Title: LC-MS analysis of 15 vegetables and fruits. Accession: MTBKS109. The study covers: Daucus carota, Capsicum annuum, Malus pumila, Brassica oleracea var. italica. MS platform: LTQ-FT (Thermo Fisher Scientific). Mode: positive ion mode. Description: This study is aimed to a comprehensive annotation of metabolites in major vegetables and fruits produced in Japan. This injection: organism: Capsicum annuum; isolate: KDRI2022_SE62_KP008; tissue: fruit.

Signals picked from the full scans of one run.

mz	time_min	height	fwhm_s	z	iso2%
651.220	50.05	4.1e4	12	-	-
873.366	50.09	1.1e5	12	1	-
1083.526	50.09	9.2e4	21	-	-
608.205	50.09	4.8e4	15	-	-
1350.611	50.09	4.5e4	18	-	-
303.232	50.09	3.6e4	23	-	-
723.214	50.09	3.3e4	21	-	-
1234.535	50.14	1.5e5	15	1	-
735.219	50.14	1.3e5	18	-	-
1217.510	50.14	1.2e5	15	1	-
1088.473	50.14	1.0e5	14	1	-
932.486	50.14	9.5e4	25	-	-
393.102	50.14	7.5e4	22	-	-
986.491	50.14	6.7e4	25	2	-
628.232	50.14	5.2e4	12	-	-
1063.568	50.14	4.4e4	16	-	-
1023.469	50.14	4.1e4	24	-	-
720.230	50.14	2.6e4	14	-	-
555.153	50.14	2.4e4	25	-	-
1204.553	50.19	2.1e5	15	1	25
1169.528	50.19	1.3e5	22	-	-
897.273	50.19	1.2e5	15	-	-
573.166	50.19	1.1e5	22	1	-
557.171	50.19	1.0e5	19	-	-
1007.474	50.19	6.8e4	13	-	-
715.351	50.19	6.6e4	23	-	-
1025.479	50.19	4.5e4	31	-	-
1143.468	50.19	3.8e4	12	-	-
712.320	50.19	2.6e4	14	-	-
697.343	50.24	2.0e5	28	1	-
567.281	50.24	1.1e5	13	-	-
931.372	50.24	8.5e4	19	-	-
1140.546	50.24	7.0e4	20	-	-
877.403	50.24	6.9e4	13	-	-
449.289	50.24	6.9e4	17	-	-
269.226	50.24	6.7e4	20	-	-
549.269	50.24	4.6e4	23	-	-
287.237	50.24	4.3e4	24	-	-
943.998	50.24	3.7e4	15	-	-
463.210	50.24	3.3e4	22	-	-
989.521	50.30	2.2e5	19	2	-
481.280	50.30	2.2e5	23	1	-
643.332	50.30	1.3e5	14	-	-
739.396	50.30	4.9e4	13	-	-
465.278	50.30	2.7e4	43	-	-
391.285	50.30	2.6e4	67	-	-
805.385	50.36	2.3e5	18	1	-
505.176	50.36	1.6e5	13	-	-
445.259	50.36	1.1e5	32	-	-
852.357	50.36	1.0e5	16	-	-
625.323	50.36	9.5e4	36	1	-
845.374	50.36	7.3e4	13	-	-
1098.054	50.36	4.1e4	23	-	-
611.340	50.36	3.7e4	13	-	-
883.291	50.42	2.2e5	14	1	-
899.288	50.42	2.0e5	18	1	-
315.180	50.42	1.4e5	14	-	-
607.311	50.42	9.1e4	21	-	-
865.287	50.42	8.1e4	18	-	-
1097.535	50.42	3.6e4	16	-	-
786.283	50.42	2.7e4	13	-	-
981.520	50.46	2.3e5	12	2	-
355.173	50.46	6.6e4	31	-	-
1333.611	50.46	4.5e4	21	-	-
870.449	50.50	2.1e5	9	-	-
902.510	50.50	1.4e5	15	1	-
629.351	50.50	9.4e4	17	1	-
1058.476	50.50	5.9e4	10	-	-
643.277	50.53	1.1e5	23	2	-
1041.480	50.53	1.1e5	23	-	-
378.248	50.53	8.8e4	27	-	-
651.761	50.53	5.1e4	25	-	-
487.165	50.57	1.7e5	33	1	-
674.481	50.57	1.2e5	38	-	-
813.284	50.57	1.0e5	22	-	-
964.827	50.57	9.8e4	27	-	-
681.255	50.57	9.7e4	15	-	-
707.402	50.57	8.3e4	15	-	-
959.672	50.57	8.1e4	29	-	-
325.112	50.57	6.9e4	33	-	-
841.128	50.57	6.1e4	34	-	-
750.992	50.57	5.6e4	23	-	-
455.176	50.61	2.6e5	17	-	-
271.242	50.61	2.5e5	17	-	-
941.338	50.61	2.3e5	19	1	-
959.344	50.61	2.0e5	31	1	-
760.445	50.61	1.7e5	13	-	-
847.293	50.61	1.6e5	17	-	-
1035.541	50.61	1.5e5	15	-	-
563.357	50.61	1.4e5	13	-	-
1248.083	50.61	1.3e5	15	-	-
451.305	50.61	1.2e5	15	-	-
721.544	50.61	1.0e5	11	-	-
450.232	50.61	9.6e4	10	-	-
435.150	50.61	7.2e4	40	-	-
649.221	50.61	6.5e4	17	-	-
763.285	50.61	6.4e4	11	-	-
1122.354	50.61	6.3e4	23	-	-
273.097	50.61	6.1e4	23	-	-
676.607	50.61	3.3e4	22	-	-
365.159	50.66	1.8e5	17	-	-
709.305	50.66	1.7e5	19	1	-
750.203	50.66	1.4e5	46	-	-
725.414	50.66	1.4e5	15	-	-
581.370	50.66	1.2e5	17	1	-
1393.652	50.66	1.1e5	9	-	-
727.319	50.66	1.1e5	19	1	-
435.310	50.66	1.1e5	13	-	-
748.640	50.66	1.0e5	39	-	-
249.060	50.66	9.2e4	27	-	-
290.086	50.66	8.0e4	25	-	-
610.566	50.66	7.4e4	27	-	-
231.050	50.66	5.1e4	21	-	-
846.074	50.66	4.8e4	47	-	-
676.594	50.66	3.7e4	52	-	-
480.247	50.66	2.9e4	21	-	-
457.147	50.71	2.2e5	25	-	-
441.981	50.71	6.1e4	27	-	-
580.357	50.71	3.9e4	27	-	-
762.365	50.71	3.8e4	17	-	-
1058.437	50.75	2.6e5	10	2	-
933.291	50.75	9.8e4	23	-	-
881.274	50.75	9.3e4	15	-	-
1058.181	50.79	1.0e5	15	-	-
806.388	50.79	6.8e4	18	-	-
787.368	50.79	6.6e4	17	-	-
986.490	50.79	6.4e4	10	2	-
445.258	50.82	1.3e5	19	-	-
1366.614	50.82	1.2e5	17	1	-
607.311	50.82	7.7e4	15	-	-
840.417	50.82	7.4e4	26	-	-
666.374	50.82	6.8e4	10	-	-
625.322	50.82	6.6e4	37	-	-
1063.054	50.87	9.5e4	12	-	-
693.314	50.87	7.8e4	10	-	-
1063.547	50.87	5.9e4	15	-	-
1187.532	50.91	2.1e5	25	-	-
465.139	50.91	1.1e5	14	-	-
1140.547	50.91	1.0e5	17	2	-
1060.519	50.96	6.9e4	14	-	-
938.489	50.96	6.8e4	12	-	-
249.205	50.96	2.4e4	20	-	-
741.402	50.99	1.2e5	16	-	-
937.469	50.99	9.6e4	16	-	-
852.432	50.99	9.0e4	10	-	-
771.240	50.99	6.4e4	24	-	-
561.337	50.99	3.8e4	12	-	-
813.286	51.02	2.4e5	14	1	-
685.240	51.02	1.5e5	9	-	-
776.442	51.02	1.5e5	14	1	-
579.353	51.02	1.2e5	16	-	-
570.243	51.02	1.1e5	14	2	-
578.230	51.02	1.1e5	14	2	-
667.232	51.02	8.1e4	10	-	-
793.424	51.02	5.2e4	15	-	-
335.220	51.02	2.3e4	9	-	-
1016.522	51.07	1.6e5	23	2	-
805.404	51.07	8.4e4	9	1	-
469.211	51.07	5.6e4	21	-	-
1134.572	51.07	3.0e4	11	-	-
618.314	51.11	1.1e5	13	-	-
317.211	51.11	5.0e4	20	-	-
1170.534	51.11	3.2e4	23	-	-
874.402	51.14	1.4e5	14	1	-
910.402	51.14	5.7e4	13	-	-
808.434	51.18	1.7e5	11	1	-
1027.341	51.18	1.5e5	29	-	-
891.387	51.18	1.4e5	14	-	-
1062.547	51.18	1.0e5	8	2	-
757.397	51.18	9.2e4	14	-	-
1067.531	51.21	2.0e5	14	-	-
1059.498	51.21	1.6e5	16	1	-
755.382	51.21	1.1e5	14	-	-
557.295	51.21	5.7e4	9	-	-
729.328	51.21	4.9e4	18	-	-
565.257	51.21	4.4e4	20	-	-
609.327	51.26	2.4e5	14	1	-
1051.529	51.26	1.5e5	29	1	-
413.130	51.26	1.4e5	41	-	-
929.558	51.26	1.3e5	12	-	-
747.087	51.26	1.3e5	69	-	-
964.819	51.26	1.1e5	49	-	-
900.285	51.26	5.8e4	18	-	-
992.460	51.26	5.0e4	26	-	-
753.361	51.26	3.6e4	12	-	-
1315.580	51.31	2.4e5	28	1	-
677.021	51.31	1.8e5	58	-	-
750.203	51.31	1.5e5	48	-	-
1187.522	51.31	1.5e5	18	-	-
612.645	51.31	1.3e5	52	-	-
1019.294	51.31	1.2e5	12	-	-
911.559	51.31	1.2e5	8	-	-
962.248	51.31	9.4e4	14	-	-
670.706	51.31	8.0e4	46	-	-
591.314	51.31	7.4e4	24	-	-
419.153	51.31	5.0e4	14	-	-
887.464	51.31	4.6e4	14	-	-
846.410	51.31	4.0e4	18	-	-
1029.350	51.34	2.5e5	24	-	-
249.060	51.34	1.7e5	34	-	-
